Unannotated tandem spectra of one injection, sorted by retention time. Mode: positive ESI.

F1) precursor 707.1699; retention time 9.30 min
123.0407:2 123.0769:2 209.0740:2 223.0653:2 224.0635:3 225.0442:2 293.1337:1 299.0570:2 301.0610:3 349.1622:2 355.0706:3 357.0634:3 358.0627:2 431.0904:2 707.1697:100

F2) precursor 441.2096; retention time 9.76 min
89.0593:46 97.0653:46 121.0625:72 123.0416:100 133.0872:48 137.0552:38 163.0697:42 177.0897:38 181.0820:57 193.0814:56 195.0941:43 197.0749:54 209.0769:43 221.0762:32 237.1089:100 251.1254:88 295.1471:37 311.1457:61 351.1727:37 439.2330:39

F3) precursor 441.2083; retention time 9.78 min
95.0841:38 121.0635:100 123.0395:98 137.0541:60 177.0872:39 181.0818:77 193.0840:89 195.0622:43 211.0931:42 223.0922:51 235.1268:46 237.1083:97 251.1275:53 265.1068:36 295.1485:41 311.1344:48

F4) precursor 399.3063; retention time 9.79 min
73.0275:5 114.0668:9 121.0637:11 123.0385:10 137.0552:6 139.1093:5 191.1057:5 195.0983:7 209.0764:8 255.1199:6 338.3344:6 340.3587:9 379.3235:6 399.3072:100

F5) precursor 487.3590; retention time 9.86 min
121.0623:5 123.0403:9 177.0886:5 181.0796:5 195.0987:5 197.0781:4 209.0795:12 283.1075:5 485.3317:6 487.3587:100

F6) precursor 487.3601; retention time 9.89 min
123.0397:11 137.0561:8 197.0754:12 233.1840:6 265.1029:5 271.1142:7 487.3586:100

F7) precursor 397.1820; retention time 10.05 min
121.0656:54 123.0400:67 165.0533:40 179.1013:42 195.1005:31 209.0786:100 223.0931:57 267.1214:67 337.1664:38 338.3374:47 397.1837:46

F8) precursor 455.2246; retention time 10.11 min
123.0387:56 137.0562:29 181.0833:100 191.1029:33 209.0764:63 237.1060:75 251.0877:45 253.1115:29 267.1159:56 453.3573:37

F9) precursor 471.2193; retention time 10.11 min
123.0389:100 133.0847:51 137.0573:33 197.0737:59 209.0780:70 223.0918:47 237.1098:46 281.1347:39 469.2363:33

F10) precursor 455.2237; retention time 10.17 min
121.0624:27 123.0404:100 133.0869:34 137.0526:39 181.0819:43 195.0967:38 209.0761:45 237.1086:65 251.1212:31 267.1179:43 453.2090:43 455.2264:46

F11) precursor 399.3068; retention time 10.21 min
89.0557:6 93.0686:5 121.0682:11 123.0394:7 137.0564:10 165.0511:5 179.0706:8 183.0578:5 197.0765:6 209.0770:10 223.0962:6 265.0996:6 267.1143:5 272.1548:6 307.1512:5 397.2067:6 399.3054:100

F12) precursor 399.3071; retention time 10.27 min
121.0621:8 123.0409:16 137.0550:6 165.0883:5 181.0825:7 183.0636:8 193.0880:5 209.0768:9 267.1223:6 379.3201:4 399.3063:100

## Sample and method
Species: Homo sapiens
Instrument: maXis
Material: urine
Treatment: storage in freezer for 3 months
Data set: Urine Storage Study 5.16.22
